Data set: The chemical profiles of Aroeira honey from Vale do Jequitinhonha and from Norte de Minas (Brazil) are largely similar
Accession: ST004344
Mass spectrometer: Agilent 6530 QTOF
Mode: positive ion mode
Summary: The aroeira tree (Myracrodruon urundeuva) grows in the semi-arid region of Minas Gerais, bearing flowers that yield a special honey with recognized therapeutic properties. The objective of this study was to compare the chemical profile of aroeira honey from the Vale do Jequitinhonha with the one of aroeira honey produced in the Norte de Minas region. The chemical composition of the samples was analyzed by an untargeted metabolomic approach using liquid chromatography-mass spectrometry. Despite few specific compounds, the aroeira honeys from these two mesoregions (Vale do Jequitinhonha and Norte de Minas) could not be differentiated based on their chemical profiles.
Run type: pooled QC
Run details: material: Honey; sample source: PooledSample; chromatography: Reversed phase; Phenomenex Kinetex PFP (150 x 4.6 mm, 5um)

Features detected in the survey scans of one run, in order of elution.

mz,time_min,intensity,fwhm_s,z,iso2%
198.967,3.34,1.3e3,9,-,-
126.090,3.34,1.2e3,4,-,-
155.023,3.34,1.1e3,6,-,-
436.193,3.36,1.9e3,5,-,-
348.101,3.36,1.8e3,8,-,-
349.109,3.36,1.6e3,6,-,-
310.139,3.36,1.2e3,3,-,-
219.016,3.36,1.1e3,7,-,-
187.063,3.36,1.1e3,4,-,-
292.149,3.37,4.3e3,2,-,-
130.086,3.37,4.1e3,4,-,-
274.134,3.37,3.9e3,4,-,-
200.129,3.37,3.8e3,4,-,-
424.182,3.37,3.5e3,3,-,-
333.116,3.37,2.9e3,4,-,-
344.135,3.37,2.9e3,3,-,-
276.091,3.37,2.5e3,5,-,-
380.192,3.37,2.4e3,4,-,-
186.113,3.37,2.3e3,3,-,-
318.155,3.37,2.1e3,4,-,-
405.128,3.37,2.0e3,3,-,-
140.107,3.37,1.8e3,4,-,-
348.098,3.37,1.6e3,6,-,-
123.045,3.37,1.6e3,3,-,-
219.047,3.37,1.6e3,20,-,-
122.059,3.37,1.4e3,7,-,-
305.125,3.37,1.4e3,11,-,-
105.034,3.37,1.2e3,5,-,-
116.107,3.37,1.2e3,6,-,-
182.117,3.37,1.1e3,3,-,-
304.105,3.37,1.1e3,3,-,-
226.109,3.37,1.1e3,5,-,-
332.131,3.37,1.1e3,3,-,-
360.166,3.38,4.7e3,3,-,-
509.149,3.38,4.4e3,3,1,-
378.176,3.38,4.3e3,3,-,-
114.056,3.38,4.2e3,3,-,-
331.099,3.38,4.0e3,4,1,-
192.066,3.38,3.6e3,3,-,-
142.049,3.38,3.3e3,3,-,-
465.122,3.38,2.7e3,4,-,-
392.191,3.38,2.6e3,3,-,-
290.159,3.38,2.5e3,2,-,-
460.152,3.38,2.4e3,3,-,-
180.066,3.38,2.3e3,3,-,-
231.084,3.38,2.3e3,5,-,-
451.143,3.38,2.2e3,5,-,-
210.077,3.38,2.1e3,4,-,-
144.066,3.38,2.1e3,4,-,-
160.133,3.38,2.0e3,3,-,-
421.132,3.38,2.0e3,2,-,-
154.049,3.38,1.8e3,4,-,-
382.142,3.38,1.7e3,6,-,-
436.144,3.38,1.5e3,4,-,-
296.108,3.38,1.5e3,3,-,-
540.227,3.38,1.4e3,3,-,-
112.991,3.38,1.4e3,5,-,-
525.141,3.38,1.3e3,3,-,-
522.218,3.38,1.3e3,4,-,-
271.079,3.38,1.3e3,7,-,-
162.076,3.38,1.2e3,6,-,-
240.020,3.38,1.2e3,2,-,-
499.097,3.38,1.2e3,4,-,-
272.150,3.38,1.1e3,3,-,-
214.110,3.38,1.1e3,5,-,-
135.045,3.38,1.1e3,17,-,-
370.114,3.38,1.1e3,2,-,-
296.075,3.38,3.7e3,3,-,-
398.156,3.38,2.6e3,3,-,-
256.154,3.38,1.8e3,3,-,-
107.052,3.38,1.8e3,3,-,-
330.156,3.38,1.7e3,4,-,-
358.151,3.38,1.7e3,5,-,-
336.068,3.38,1.6e3,2,-,-
247.078,3.38,1.6e3,4,-,-
150.058,3.38,1.4e3,4,-,-
474.162,3.38,1.3e3,2,-,-
317.127,3.38,1.2e3,4,-,-
311.075,3.38,1.2e3,4,-,-
126.055,3.38,1.1e3,5,-,-
510.119,3.39,1.5e3,3,-,-
254.993,3.39,1.5e3,4,-,-
345.060,3.40,3.4e3,5,-,-
152.071,3.40,2.3e3,8,-,-
158.154,3.40,2.1e3,3,-,-
102.127,3.40,1.8e3,4,-,-
155.018,3.40,1.2e3,4,-,-
109.102,3.40,1.1e3,11,-,-
126.968,3.41,1.3e3,14,-,-
100.957,3.43,1.8e3,4,-,-
435.055,3.43,1.7e3,5,-,-
102.130,3.43,1.2e3,6,-,-
254.995,3.43,1.6e3,12,-,-
122.967,3.44,2.2e3,5,-,-
142.906,3.44,1.3e3,11,-,-
417.050,3.44,1.1e3,7,-,-
116.071,3.45,4.1e3,7,-,-
122.097,3.45,3.1e3,3,-,-
121.029,3.45,2.7e3,9,-,-
109.943,3.45,1.9e3,5,-,-
